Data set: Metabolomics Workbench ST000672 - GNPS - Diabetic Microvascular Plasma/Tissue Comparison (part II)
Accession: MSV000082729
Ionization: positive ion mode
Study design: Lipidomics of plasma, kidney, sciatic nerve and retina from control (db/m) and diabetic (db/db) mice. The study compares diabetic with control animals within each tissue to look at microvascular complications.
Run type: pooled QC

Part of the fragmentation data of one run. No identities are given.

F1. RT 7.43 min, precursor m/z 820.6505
762.600,"508";
679.565,"999";
184.074,"72"

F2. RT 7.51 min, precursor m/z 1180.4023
1180.395,"999";
1176.619,"24";
811.630,"21";
811.597,"61";
810.596,"766";
790.604,"24";
789.609,"52";
788.614,"771";
785.616,"17";
785.578,"16";
784.579,"372";
763.605,"32";
762.596,"321";
751.526,"51";
627.536,"44";
605.543,"17";
184.072,"77"

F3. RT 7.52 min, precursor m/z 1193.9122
1193.909,"999";
812.608,"13";
811.600,"342";
810.597,"667";
789.615,"286";
788.614,"592";
752.518,"29";
751.525,"41";
184.073,"51"

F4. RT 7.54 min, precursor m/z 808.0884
808.090,"999";
805.661,"13";
805.529,"7";
790.625,"9";
789.620,"19";
788.620,"49";
784.575,"8";
769.538,"7";
768.490,"9";
767.495,"37";
762.597,"8";
749.515,"7";
666.972,"12";
666.579,"40";
666.301,"9";
665.951,"37";
665.453,"14";
624.568,"16";
606.547,"12";
605.547,"46";
532.390,"7";
523.808,"7";
507.370,"35";
506.360,"101";
505.347,"45";
504.342,"109";
415.307,"7";
395.302,"8";
186.080,"11";
185.077,"39";
184.073,"177";
125.001,"7"

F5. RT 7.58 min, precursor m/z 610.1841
610.180,"999";
593.508,"34";
577.131,"21";
575.502,"402";
489.049,"16";
415.038,"32";
400.984,"48";
355.069,"429";
339.282,"21";
337.274,"245";
331.282,"10";
326.965,"24";
313.273,"248";
311.258,"13";
281.051,"80";
267.001,"90";
263.242,"19";
257.248,"9";
221.084,"87";
147.066,"17";
73.048,"13"

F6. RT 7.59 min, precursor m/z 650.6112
650.619,"999";
633.416,"14";
632.603,"71";
606.568,"14";
574.567,"40";
563.399,"33";
535.521,"26";
531.828,"6";
414.266,"11";
198.141,"12";
184.080,"8";
88.115,"9";
59.063,"142"

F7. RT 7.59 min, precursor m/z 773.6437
773.642,"999";
762.598,"37";
632.567,"669";
631.563,"46";
184.073,"182"

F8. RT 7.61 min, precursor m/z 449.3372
449.342,"999";
88.112,"14";
59.063,"692"

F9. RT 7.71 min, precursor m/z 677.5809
677.582,"999";
604.532,"25";
579.533,"213";
579.502,"24";
59.063,"122"

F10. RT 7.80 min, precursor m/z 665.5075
665.505,"999";
663.477,"5";
648.531,"13";
647.597,"13";
630.549,"20";
609.397,"61";
608.402,"13";
608.383,"7";
592.531,"7";
592.516,"11";
592.491,"10";
553.327,"39";
552.337,"32";
550.486,"12";
497.278,"35";
496.264,"27";
483.368,"10";
441.210,"8";
440.204,"12";
310.267,"8";
219.176,"8";
59.064,"8"

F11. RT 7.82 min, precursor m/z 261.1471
244.135,"116";
202.070,"27";
201.057,"132";
200.059,"79";
160.036,"138";
160.000,"162";
159.031,"317";
159.007,"200";
158.988,"47";
141.040,"255";
141.033,"33";
141.004,"199";
140.003,"165";
99.978,"335";
98.976,"999";
88.114,"35"

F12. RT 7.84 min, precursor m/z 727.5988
727.593,"999";
684.497,"50";
667.498,"109";
667.473,"220";
629.534,"7";
629.517,"14";
612.534,"7";
607.475,"75";
607.444,"94";
351.218,"15";
295.207,"28";
295.188,"9";
230.094,"11";
228.180,"5";
59.064,"173"

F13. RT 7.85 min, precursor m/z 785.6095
783.086,"37";
767.656,"999";
726.509,"461";
725.509,"37";
623.617,"46";
605.602,"366";
604.602,"59";
602.520,"191";
601.512,"23";
589.613,"28";
587.595,"104";
586.596,"30";
580.539,"80";
575.600,"22";
265.272,"97";
264.269,"154";
184.073,"63";
146.981,"39"

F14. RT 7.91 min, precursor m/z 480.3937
480.395,"894";
283.050,"53";
223.067,"64";
102.128,"39";
90.124,"22";
90.092,"37";
89.117,"406";
88.114,"999"

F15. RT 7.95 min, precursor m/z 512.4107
512.416,"999";
495.487,"136";
495.395,"129";
327.206,"265";
283.166,"30";
200.234,"10";
177.110,"24";
133.086,"74";
89.061,"35";
88.115,"30"

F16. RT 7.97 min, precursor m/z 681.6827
681.682,"524";
664.454,"999";
608.392,"253";
607.389,"35";
576.568,"127";
552.329,"163";
551.321,"35";
496.264,"92";
495.265,"56";
383.135,"27";
264.266,"25";
88.114,"170"

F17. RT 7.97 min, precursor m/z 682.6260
682.626,"841";
665.545,"43";
665.457,"999";
622.427,"42";
616.575,"93";
609.395,"248";
608.382,"93";
595.584,"41";
577.605,"40";
577.565,"119";
567.435,"30";
553.342,"69";
553.323,"39";
552.323,"59";
497.268,"37";
497.247,"56";
496.272,"102";
439.208,"26";
264.272,"27";
89.115,"39";
88.114,"415"

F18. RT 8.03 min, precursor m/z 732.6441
730.277,"24";
591.592,"43";
591.563,"76";
547.330,"48";
420.321,"27";
393.294,"28";
392.284,"30";
341.303,"25";
313.269,"23";
184.073,"367";
88.114,"999";
88.077,"63"

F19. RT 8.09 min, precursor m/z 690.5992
690.596,"999";
688.396,"19";
673.572,"82";
673.549,"32";
673.476,"47";
655.579,"33";
655.556,"37";
628.593,"9";
575.522,"46";
575.500,"144";
575.469,"9";
549.469,"17";
505.301,"12";
504.309,"24";
389.300,"11";
388.292,"25";
387.294,"18";
343.319,"22";
343.301,"7";
342.308,"53";
341.304,"8";
314.252,"6"

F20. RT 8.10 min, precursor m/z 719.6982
719.699,"414";
702.522,"39";
659.480,"51";
628.625,"33";
620.595,"439";
604.533,"455";
602.587,"999";
584.586,"139";
578.526,"71";
329.149,"24";
280.254,"22";
262.253,"308";
185.076,"65";
184.089,"20";
184.071,"153";
74.101,"21"

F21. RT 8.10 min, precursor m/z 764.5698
623.492,"638";
579.539,"340";
579.513,"122";
491.372,"117";
467.366,"46";
385.280,"51";
186.076,"125";
185.077,"240";
184.072,"999";
102.128,"141"

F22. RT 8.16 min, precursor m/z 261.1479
243.116,"39";
219.133,"110";
219.118,"37";
202.120,"140";
201.110,"105";
201.101,"105";
201.063,"368";
201.036,"105";
178.071,"99";
160.042,"337";
160.009,"156";
160.003,"141";
159.997,"31";
159.034,"358";
159.002,"280";
141.047,"59";
141.038,"147";
141.006,"293";
140.984,"117";
140.010,"58";
140.000,"115";
99.981,"462";
98.976,"999";
98.122,"49";
89.120,"93";
88.114,"93";
79.051,"22"

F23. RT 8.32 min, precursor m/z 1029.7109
1029.704,"347";
1018.722,"999";
1018.643,"22";
1018.627,"37";
1017.691,"37";
1016.699,"35";
981.628,"139";
958.663,"23";
857.661,"42";
857.627,"70";
550.344,"41";
184.074,"56"

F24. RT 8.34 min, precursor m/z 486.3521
399.250,"152";
399.227,"51";
321.220,"45";
102.132,"77";
88.115,"999";
59.063,"58"

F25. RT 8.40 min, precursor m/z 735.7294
735.729,"999";
648.627,"103";
630.619,"210";
612.600,"24";
264.270,"38";
185.076,"104";
184.073,"560";
125.002,"16";
88.113,"287"

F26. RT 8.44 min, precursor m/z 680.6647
680.664,"999";
663.452,"360";
622.613,"7";
607.390,"98";
604.604,"36";
581.597,"7";
551.329,"61";
495.263,"55";
439.208,"18";
264.269,"12";
59.063,"110"

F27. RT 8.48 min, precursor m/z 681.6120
664.453,"999";
663.470,"27";
608.397,"213";
608.371,"46";
607.382,"26";
576.506,"38";
552.327,"173";
551.339,"37";
496.268,"132";
495.269,"69";
440.220,"55";
59.063,"45"

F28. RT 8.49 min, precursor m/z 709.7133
709.718,"999";
692.489,"76";
664.455,"249";
629.506,"24";
611.542,"48";
604.597,"190";
552.318,"45";
319.222,"52";
88.113,"232";
59.063,"30"

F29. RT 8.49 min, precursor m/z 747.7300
747.729,"130";
689.608,"28";
687.479,"55";
649.526,"121";
648.662,"54";
648.640,"79";
648.619,"173";
632.569,"73";
630.618,"999";
630.587,"64";
630.563,"26";
628.637,"26";
627.517,"40";
612.589,"65";
606.582,"78";
606.553,"455";
606.506,"39";
600.619,"39";
552.477,"25";
432.353,"44";
430.342,"44";
413.264,"43";
347.231,"79";
264.270,"174";
262.275,"26";
262.250,"25";
184.074,"306";
59.063,"30"

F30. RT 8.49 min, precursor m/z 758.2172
758.217,"999";
755.805,"5";
741.526,"9";
741.184,"5";
699.503,"6";
699.474,"6";
563.090,"6";
503.102,"93";
429.088,"59";
415.037,"65";
355.071,"36";
341.019,"77";
326.954,"10";
295.112,"6";
281.052,"138";
221.083,"23";
207.031,"11";
184.073,"31";
147.064,"13";
146.981,"5"

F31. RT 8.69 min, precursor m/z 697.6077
697.605,"999";
680.443,"10";
610.467,"9";
599.509,"11";
599.490,"23";
582.550,"51";
577.514,"52";
567.315,"9";
59.063,"135"

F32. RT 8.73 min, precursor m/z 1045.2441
1045.231,"744";
1043.719,"999";
1042.718,"967";
1041.703,"42";
1040.730,"36";
1028.674,"24";
1022.773,"36";
1022.745,"46";
1021.742,"737";
1020.732,"855";
1020.694,"124";
1019.760,"30";
1019.717,"61";
1015.137,"36";
1010.673,"85";
1009.695,"63";
1009.644,"94";
986.654,"118";
985.732,"47";
985.659,"255";
985.622,"62";
984.656,"175";
983.667,"128";
983.611,"28";
886.690,"80";
886.650,"25";
885.678,"81";
862.670,"39";
861.657,"249";
860.664,"124";
860.639,"58";
859.666,"27";
859.638,"44";
839.690,"67";
550.322,"46";
184.073,"228"

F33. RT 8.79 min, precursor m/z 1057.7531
1047.771,"34";
1046.755,"999";
1044.726,"23";
1009.662,"86";
885.679,"84";
184.074,"37"

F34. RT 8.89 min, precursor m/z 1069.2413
1069.236,"217";
1010.667,"363";
1009.660,"878";
886.673,"277";
885.670,"999";
863.688,"59"

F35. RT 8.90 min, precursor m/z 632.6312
632.626,"999";
614.620,"60";
602.629,"8";
602.611,"10";
559.528,"7";
559.499,"8";
368.393,"19";
292.294,"9";
282.277,"34";
264.268,"289";
252.267,"23"

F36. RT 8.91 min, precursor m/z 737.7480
737.746,"999";
735.292,"19";
735.208,"22";
720.715,"19";
720.591,"112";
720.526,"131";
719.582,"11";
718.504,"16";
704.566,"13";
702.573,"319";
686.551,"19";
684.580,"22";
684.558,"21";
677.465,"42";
650.678,"13";
650.643,"39";
640.529,"22";
632.639,"132";
632.612,"18";
614.608,"10";
579.534,"65";
432.284,"69";
431.277,"51";
413.264,"15";
367.191,"11";
264.275,"10";
264.262,"13";
194.999,"14";
186.079,"25";
185.073,"30";
184.073,"87";
179.998,"38";
179.002,"56";
88.114,"233";
59.064,"10"

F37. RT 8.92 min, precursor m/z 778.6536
778.659,"999";
761.633,"135";
760.689,"37";
760.640,"21";
743.624,"863";
731.606,"35";
725.609,"104";
713.568,"27";
701.585,"24";
663.619,"94";
637.549,"47";
551.504,"25";
491.337,"42";
489.322,"40";
479.296,"18";
473.330,"203";
461.296,"59";
425.325,"22";
387.286,"20";
237.045,"45";
221.047,"156";
209.010,"28";
193.017,"35";
184.071,"18"

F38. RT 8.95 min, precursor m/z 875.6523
875.650,"999";
817.647,"9";
788.614,"241";
788.464,"9";
690.647,"155";
689.639,"16";
578.524,"7";
576.505,"10";
184.073,"35"

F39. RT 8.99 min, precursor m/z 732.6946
732.697,"999";
730.273,"22";
715.590,"923";
715.514,"26";
547.328,"97";
463.306,"198";
445.301,"88";
373.276,"207";
253.290,"29";
251.271,"28";
211.027,"73";
193.016,"159";
185.076,"27";
184.073,"662";
120.995,"160";
88.113,"160"

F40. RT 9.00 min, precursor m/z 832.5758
832.581,"999";
830.025,"9";
829.906,"6";
815.649,"15";
773.521,"29";
773.496,"23";
772.508,"7";
769.486,"10";
747.497,"12";
747.465,"6";
745.604,"10";
717.672,"91";
691.646,"56";
690.651,"13";
653.633,"8";
649.512,"52";
647.598,"23";
635.639,"6";
577.112,"8";
551.505,"10";
503.106,"37";
489.047,"6";
429.090,"31";
415.040,"23";
355.069,"200";
341.018,"31";
326.967,"8";
295.102,"7";
281.050,"78";
266.998,"19";
265.027,"7";
221.085,"42";
207.030,"6";
184.073,"91";
147.064,"8";
132.139,"8"
